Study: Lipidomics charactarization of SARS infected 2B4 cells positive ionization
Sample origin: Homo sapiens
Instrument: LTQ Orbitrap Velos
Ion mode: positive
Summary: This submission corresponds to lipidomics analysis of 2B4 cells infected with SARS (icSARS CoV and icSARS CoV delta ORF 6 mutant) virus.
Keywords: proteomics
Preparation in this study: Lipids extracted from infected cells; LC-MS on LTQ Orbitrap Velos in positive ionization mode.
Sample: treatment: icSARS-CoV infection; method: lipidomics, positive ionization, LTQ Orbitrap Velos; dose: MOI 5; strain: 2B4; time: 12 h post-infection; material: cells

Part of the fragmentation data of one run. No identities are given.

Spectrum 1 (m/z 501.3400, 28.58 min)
444.298 (100)
445.239 (93)
443.334 (14)
445.845 (6)
191.099 (2)

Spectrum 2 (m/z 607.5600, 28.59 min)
265.210 (100)
266.205 (98)
589.476 (73)
267.217 (56)
268.225 (40)
532.522 (29)
322.253 (26)
551.369 (22)
321.237 (20)
248.194 (20)
247.189 (20)
184.022 (13)
533.518 (11)
249.198 (11)
588.484 (10)
151.079 (10)
135.047 (8)
550.603 (8)
149.067 (8)
323.248 (8)
250.201 (8)
165.117 (7)
137.056 (7)
269.227 (6)
163.090 (5)
166.151 (4)
136.046 (4)
153.092 (4)

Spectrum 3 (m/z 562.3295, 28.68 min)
516.352 (100)
328.160 (80)
506.286 (56)
252.096 (56)
544.394 (56)
311.155 (34)
206.132 (31)
255.074 (28)
224.129 (16)
503.351 (14)
545.438 (13)
208.121 (12)
329.157 (10)
234.093 (9)
310.130 (9)
219.080 (8)
488.288 (8)
270.227 (8)
191.115 (8)
422.303 (7)
178.037 (6)
199.050 (5)
273.096 (5)
177.097 (5)
150.044 (4)
527.419 (4)
505.374 (4)
534.201 (4)

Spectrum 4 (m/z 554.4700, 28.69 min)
554.468 (100)
536.456 (11)
298.313 (8)
299.316 (6)
195.142 (5)
406.888 (4)
307.283 (4)
212.952 (4)
522.554 (4)
523.870 (3)
136.906 (3)

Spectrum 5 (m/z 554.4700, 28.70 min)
536.495 (100)
535.514 (64)
299.310 (25)
298.299 (18)
300.278 (11)
498.387 (9)
282.171 (4)
537.501 (3)
281.176 (3)
534.529 (3)
195.107 (2)
270.270 (2)
344.256 (2)
196.097 (2)

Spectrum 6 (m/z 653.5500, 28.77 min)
341.303 (100)
653.556 (76)
369.261 (57)
597.355 (45)
367.304 (40)
635.484 (38)
267.155 (22)
636.347 (21)
171.063 (20)
342.287 (20)
201.083 (20)
295.207 (18)
199.091 (17)
313.201 (17)
213.094 (16)
159.063 (16)
185.055 (16)
579.402 (15)
157.031 (14)
145.042 (12)
143.018 (12)
169.034 (12)
173.091 (12)
351.223 (11)
187.086 (10)
634.741 (9)
183.061 (9)
227.105 (9)

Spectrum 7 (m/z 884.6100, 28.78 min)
866.586 (100)
624.631 (36)
283.040 (31)
625.594 (18)
867.602 (15)
848.781 (13)
856.644 (13)
524.409 (12)
855.682 (11)
769.460 (10)
671.504 (9)
627.638 (9)
184.077 (8)
628.534 (8)
603.649 (8)
849.597 (8)
602.693 (8)
685.517 (7)
699.621 (7)
623.507 (7)
510.305 (7)
824.665 (7)
600.340 (7)
660.649 (5)
563.508 (5)
606.678 (5)
840.382 (5)
877.127 (5)

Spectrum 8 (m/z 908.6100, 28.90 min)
648.569 (100)
255.162 (79)
890.525 (67)
227.152 (62)
891.632 (45)
650.630 (31)
283.063 (30)
647.501 (20)
286.994 (18)
626.574 (17)
879.613 (16)
723.249 (11)
821.518 (9)
521.994 (8)
826.426 (8)
852.697 (7)
836.646 (7)
761.609 (7)
878.054 (6)
706.669 (6)
683.564 (6)
280.997 (6)
835.549 (6)
425.446 (6)
667.388 (5)
873.597 (5)
847.477 (5)
544.440 (5)

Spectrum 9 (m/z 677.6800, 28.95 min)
339.305 (100)
340.298 (53)
338.303 (50)
621.366 (8)
183.996 (6)
322.330 (4)
659.459 (4)
603.353 (4)
660.442 (3)
321.322 (3)
617.408 (2)

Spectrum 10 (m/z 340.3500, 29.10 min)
322.305 (100)
304.302 (54)
323.285 (13)
305.294 (8)
255.220 (3)
283.254 (3)
241.202 (3)
321.354 (3)
269.245 (3)
227.187 (3)
213.168 (2)

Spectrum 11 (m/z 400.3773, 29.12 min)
298.280 (100)
400.383 (60)
129.043 (36)
298.947 (5)
382.325 (4)
270.278 (3)

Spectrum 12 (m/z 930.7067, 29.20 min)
912.688 (100)
913.664 (44)
287.056 (37)
874.809 (20)
884.685 (18)
894.680 (16)
538.569 (15)
638.599 (14)
870.488 (13)
605.581 (13)
593.429 (12)
670.846 (12)
789.887 (12)
878.113 (11)
438.250 (10)
796.648 (10)
299.027 (8)
779.482 (8)
629.552 (8)
564.766 (8)
581.672 (8)
627.564 (8)
895.747 (8)
367.301 (8)
395.335 (8)
731.964 (7)
744.586 (7)
610.286 (7)

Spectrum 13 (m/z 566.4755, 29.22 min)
548.492 (100)
298.286 (15)
549.504 (8)
356.206 (4)
295.164 (3)
510.363 (3)

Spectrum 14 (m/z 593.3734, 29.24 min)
537.311 (100)
575.470 (87)
547.505 (52)
584.817 (24)
298.322 (19)
536.505 (18)
519.309 (14)
459.288 (14)
576.415 (13)
574.478 (12)
557.467 (9)
299.257 (8)
266.196 (7)
481.317 (7)
387.245 (6)
267.246 (6)
265.251 (5)
362.369 (5)
254.218 (5)
338.237 (5)
252.230 (4)
309.171 (4)
253.227 (4)
321.238 (4)
219.171 (4)
270.194 (4)
445.287 (4)
546.612 (4)

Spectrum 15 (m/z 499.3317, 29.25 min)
443.270 (100)
499.332 (70)
387.207 (33)
331.146 (3)

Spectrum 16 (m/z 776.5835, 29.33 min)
591.540 (100)
758.581 (63)
183.980 (57)
577.531 (41)
184.825 (2)

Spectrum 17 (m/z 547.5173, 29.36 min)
210.123 (100)
530.498 (82)
227.154 (36)
529.557 (4)
512.479 (4)
210.911 (3)
547.521 (3)
531.125 (3)
209.210 (2)

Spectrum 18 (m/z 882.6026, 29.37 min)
864.642 (100)
622.563 (74)
795.660 (50)
782.637 (26)
865.482 (26)
697.435 (17)
623.584 (17)
683.586 (15)
621.581 (15)
544.366 (14)
863.989 (14)
578.333 (13)
796.605 (13)
741.759 (12)
858.418 (11)
184.041 (11)
846.753 (10)
607.565 (9)
837.506 (8)
489.351 (8)
847.593 (8)
822.486 (7)
598.268 (7)
341.141 (7)
781.623 (7)
723.857 (7)
777.157 (7)
624.418 (7)

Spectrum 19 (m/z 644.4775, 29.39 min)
132.056 (100)
359.251 (91)
341.272 (77)
626.533 (45)
285.205 (38)
627.465 (35)
360.241 (25)
191.127 (25)
267.210 (22)
303.217 (20)
342.294 (16)
625.611 (15)
569.641 (12)
557.486 (10)
286.212 (10)
145.065 (9)
229.244 (9)
323.276 (9)
587.561 (9)
187.124 (9)
203.137 (8)
189.102 (8)
608.862 (8)
159.111 (7)
609.546 (7)
588.403 (7)
217.149 (6)
205.086 (6)

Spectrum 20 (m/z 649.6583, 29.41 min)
184.073 (100)
312.325 (94)
338.340 (13)
321.315 (8)
303.303 (7)
185.077 (6)
97.101 (5)
111.117 (5)
95.085 (4)
446.653 (4)
602.146 (3)
114.090 (3)
330.883 (3)
510.079 (3)
519.355 (3)
351.228 (3)
476.712 (3)
465.186 (3)
179.224 (2)
183.168 (2)
227.823 (2)
134.076 (2)

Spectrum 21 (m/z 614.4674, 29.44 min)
597.426 (100)
596.298 (70)
327.306 (39)
558.336 (28)
579.366 (26)
328.239 (24)
269.207 (22)
481.327 (18)
275.109 (11)
513.403 (9)
270.232 (8)
539.503 (7)
605.938 (6)
557.263 (6)
559.291 (6)
578.546 (6)
309.274 (5)
554.550 (5)
555.438 (5)
203.162 (5)
415.166 (5)
358.215 (5)
502.253 (5)
338.362 (5)
480.517 (4)
551.432 (4)
572.442 (4)
540.432 (4)

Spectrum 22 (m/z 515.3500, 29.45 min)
458.337 (100)
459.259 (54)
457.381 (14)
459.900 (2)

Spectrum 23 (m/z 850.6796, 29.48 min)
651.540 (100)
513.347 (73)
832.588 (16)
665.579 (9)
652.222 (5)
457.344 (5)
749.498 (4)
577.538 (3)
551.519 (3)
183.989 (2)
833.716 (2)

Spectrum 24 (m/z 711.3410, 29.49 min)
694.360 (100)
693.395 (15)
655.409 (13)
637.399 (9)
184.015 (6)
337.246 (3)

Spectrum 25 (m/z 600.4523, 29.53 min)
313.261 (100)
314.259 (43)
513.324 (22)
582.516 (20)
583.406 (15)
544.422 (11)
270.227 (11)
581.808 (8)
269.157 (8)
543.367 (5)
271.334 (5)
367.292 (4)
203.221 (4)
565.554 (4)
341.275 (3)
325.279 (3)
453.442 (3)
241.230 (3)
288.322 (3)
344.282 (3)
316.322 (2)
314.995 (2)
187.066 (2)
304.324 (2)
311.325 (2)
558.417 (2)
272.212 (2)
568.538 (2)

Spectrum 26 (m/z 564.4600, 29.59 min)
270.227 (100)
564.455 (70)
546.423 (29)
508.405 (24)
316.291 (14)
265.092 (7)
423.377 (5)
332.277 (4)
254.238 (4)
547.367 (3)
221.060 (2)
321.147 (2)

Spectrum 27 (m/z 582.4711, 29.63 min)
372.304 (100)
564.472 (67)
373.306 (65)
298.284 (63)
316.303 (56)
565.490 (9)
526.309 (7)
456.284 (5)
299.288 (5)
354.293 (4)
311.166 (3)
317.264 (3)
342.326 (2)
295.208 (2)
374.322 (2)

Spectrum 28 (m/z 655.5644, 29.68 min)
369.276 (100)
655.557 (54)
371.249 (48)
341.242 (44)
599.345 (28)
637.399 (27)
638.312 (20)
203.086 (18)
297.187 (13)
267.185 (13)
269.138 (11)
215.068 (11)
315.195 (10)
581.505 (10)
201.082 (10)
342.235 (9)
145.003 (9)
185.049 (7)
171.015 (7)
187.048 (7)
213.112 (7)
159.009 (7)
189.085 (6)
241.138 (6)
370.278 (6)
199.054 (6)
175.035 (5)
173.015 (5)

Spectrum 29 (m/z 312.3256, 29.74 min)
294.290 (100)
295.155 (44)
102.103 (30)
256.268 (29)
228.200 (19)
200.211 (19)
257.149 (16)
242.263 (16)
281.097 (13)
277.309 (12)
220.176 (10)
116.110 (10)
135.159 (9)
214.226 (9)
268.251 (9)
212.224 (8)
266.233 (7)
216.161 (7)
207.197 (7)
254.032 (7)
270.254 (7)
267.308 (7)
111.148 (6)
252.089 (5)
213.187 (5)
241.174 (5)
144.135 (5)
160.069 (5)

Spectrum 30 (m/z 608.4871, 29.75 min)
298.282 (100)
590.500 (26)
337.168 (5)
552.380 (3)
299.310 (3)
266.219 (2)
591.518 (2)

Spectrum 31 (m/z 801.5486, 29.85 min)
219.085 (100)
784.516 (31)
783.754 (19)
183.997 (14)
728.340 (11)
782.595 (8)
203.062 (7)
616.285 (5)
620.438 (4)
580.363 (4)
560.238 (4)
581.379 (3)
621.425 (3)
606.506 (2)
765.581 (2)
504.065 (2)

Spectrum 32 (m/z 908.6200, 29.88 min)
648.497 (100)
890.693 (52)
908.631 (21)
650.523 (19)
282.966 (13)
891.714 (13)
873.592 (13)
647.567 (12)
628.573 (11)
879.701 (9)
626.542 (7)
570.467 (6)
848.750 (6)
862.512 (6)
712.576 (5)
666.626 (4)
852.448 (4)
723.617 (4)
311.211 (4)
686.440 (4)
563.527 (4)
709.592 (3)
580.093 (3)
649.698 (3)
872.773 (3)
768.702 (3)
309.300 (3)
878.385 (3)

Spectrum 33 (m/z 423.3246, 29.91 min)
367.270 (100)
405.318 (50)
408.307 (32)
395.388 (14)
406.336 (10)
311.212 (10)
339.250 (8)
353.188 (5)
377.370 (5)
387.384 (5)
349.339 (4)
355.266 (3)
365.324 (3)
323.331 (3)
363.359 (3)
297.298 (2)
295.279 (2)
330.985 (2)
241.194 (2)

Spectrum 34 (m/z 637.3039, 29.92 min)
581.279 (100)
183.999 (24)
619.510 (13)
525.225 (8)
618.611 (5)
580.634 (5)
620.427 (5)
628.805 (3)
582.368 (3)
591.447 (3)
307.341 (3)
185.029 (3)
563.320 (2)
259.169 (2)
629.509 (2)

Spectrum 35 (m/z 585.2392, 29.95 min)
568.263 (100)
567.546 (81)
529.323 (65)
566.500 (50)
211.154 (32)
298.265 (29)
374.308 (23)
270.242 (23)
339.974 (20)
297.110 (17)
373.275 (15)
299.324 (13)
528.305 (9)
473.332 (8)
375.361 (8)
317.285 (8)
269.194 (7)
325.246 (7)
300.331 (5)
576.270 (5)
372.370 (4)
279.281 (3)
318.360 (3)
459.330 (3)
511.493 (3)
323.196 (3)
203.160 (3)
541.439 (3)

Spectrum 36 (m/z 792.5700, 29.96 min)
607.577 (100)
606.617 (18)
605.567 (13)
774.587 (12)
184.022 (5)
608.238 (4)
758.685 (3)
651.544 (3)

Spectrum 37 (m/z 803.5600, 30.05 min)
604.560 (100)
219.110 (62)
785.634 (49)
220.118 (48)
786.551 (34)
618.584 (33)
184.005 (16)
221.123 (11)
603.585 (10)
339.259 (7)
730.444 (6)
649.547 (5)
385.266 (5)
617.495 (4)
203.058 (4)
784.597 (4)
729.559 (3)
204.050 (3)
767.670 (3)
705.636 (2)
768.629 (2)
561.275 (2)

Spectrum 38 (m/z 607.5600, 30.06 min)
298.273 (100)
590.483 (26)
551.347 (13)
266.212 (8)
265.212 (7)
267.216 (5)
337.172 (5)
589.433 (5)
268.277 (3)
552.475 (2)
322.232 (2)

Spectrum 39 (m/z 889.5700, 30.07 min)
283.018 (100)
284.022 (29)
184.073 (24)
285.023 (19)
607.556 (16)
505.231 (8)
618.831 (6)
210.168 (5)
461.948 (5)
665.488 (5)
270.787 (5)
538.700 (5)
380.173 (4)
660.393 (4)
95.897 (4)
171.849 (4)

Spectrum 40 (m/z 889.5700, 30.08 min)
629.558 (100)
282.972 (42)
871.623 (33)
505.256 (24)
628.578 (21)
607.656 (18)
627.713 (12)
283.990 (12)
872.634 (8)
605.511 (7)
704.640 (6)
285.042 (6)
647.667 (5)
845.744 (4)
341.330 (4)
606.650 (4)
854.805 (4)
860.641 (4)
878.868 (3)
833.608 (3)
630.656 (2)
345.403 (2)
590.558 (2)
853.632 (2)
690.753 (2)

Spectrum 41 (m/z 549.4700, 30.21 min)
549.470 (100)
270.279 (29)
271.282 (23)
219.174 (10)
220.177 (6)
305.211 (2)
306.214 (2)
493.407 (1)
437.223 (1)
288.289 (1)
95.085 (1)
289.292 (1)
210.184 (1)

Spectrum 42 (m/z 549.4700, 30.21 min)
549.476 (100)
493.290 (91)
270.236 (82)
271.216 (65)
219.125 (18)
220.133 (10)
531.465 (10)
437.215 (9)
492.676 (7)
305.173 (7)
532.456 (7)
306.165 (7)
493.901 (4)
211.126 (3)
271.828 (3)
210.118 (3)
313.217 (3)
540.789 (2)

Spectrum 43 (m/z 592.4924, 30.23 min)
298.277 (100)
574.512 (42)
321.190 (19)
575.471 (6)
299.280 (5)
265.168 (4)
536.204 (3)

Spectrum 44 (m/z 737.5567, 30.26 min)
184.029 (100)
719.498 (78)
720.464 (50)
681.376 (42)
263.275 (34)
497.459 (27)
475.400 (26)
552.591 (25)
639.637 (23)
496.444 (22)
661.444 (21)
601.544 (21)
702.652 (18)
578.580 (16)
701.555 (14)
185.139 (13)
707.386 (13)
728.487 (10)
596.588 (10)
691.556 (10)
663.323 (9)
729.253 (8)
625.457 (8)
455.332 (8)
579.571 (8)
583.361 (8)
709.525 (7)
457.296 (7)

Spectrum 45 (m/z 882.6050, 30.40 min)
622.517 (100)
864.686 (59)
795.557 (44)
283.056 (21)
683.662 (16)
784.566 (15)
697.564 (15)
864.065 (15)
865.386 (14)
621.503 (14)
623.540 (13)
873.383 (8)
598.382 (8)
741.763 (8)
846.620 (8)
752.697 (8)
722.628 (7)
627.591 (7)
768.569 (6)
794.373 (6)
781.635 (6)
796.477 (6)
578.312 (6)
704.668 (6)
823.639 (6)
544.136 (5)
641.497 (5)
836.596 (5)

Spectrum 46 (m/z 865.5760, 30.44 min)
680.574 (100)
847.638 (45)
654.678 (21)
778.534 (20)
848.682 (18)
764.571 (7)
679.589 (7)
605.650 (6)
830.611 (5)
695.553 (4)
819.732 (4)
491.570 (4)
509.269 (4)
806.931 (4)
505.378 (4)
804.950 (3)
681.611 (3)
666.480 (3)
463.176 (3)
653.803 (2)
749.710 (2)
750.572 (2)
283.242 (2)
802.716 (2)
566.620 (2)
369.351 (2)
821.599 (2)
652.619 (2)

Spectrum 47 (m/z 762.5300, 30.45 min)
577.535 (100)
744.601 (29)
184.003 (27)
184.989 (5)
563.593 (3)
507.444 (3)
578.427 (2)

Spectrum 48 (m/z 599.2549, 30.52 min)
313.253 (100)
582.242 (94)
225.156 (39)
581.620 (33)
339.973 (19)
543.412 (12)
269.246 (6)
580.402 (6)
343.226 (3)
367.327 (3)
203.252 (3)
570.495 (3)
563.531 (2)

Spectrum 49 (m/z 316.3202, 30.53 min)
270.199 (100)
298.295 (26)
106.141 (9)
88.058 (5)
260.234 (4)
299.202 (3)
288.282 (3)
287.336 (2)
297.355 (2)
187.159 (2)
256.313 (2)

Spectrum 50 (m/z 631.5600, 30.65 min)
341.281 (100)
342.249 (13)
347.267 (9)
273.227 (7)
613.516 (6)
291.215 (6)
267.209 (5)
346.257 (5)
343.288 (5)
557.537 (4)
293.238 (4)
345.264 (3)
575.407 (3)
265.208 (3)
395.321 (3)

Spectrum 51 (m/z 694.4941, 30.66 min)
607.418 (100)
638.487 (29)
676.547 (24)
184.005 (16)
514.455 (6)
337.222 (5)
677.587 (4)
637.396 (3)
309.197 (3)
582.430 (3)
185.080 (3)
658.463 (3)
553.564 (3)
683.003 (2)
532.581 (2)
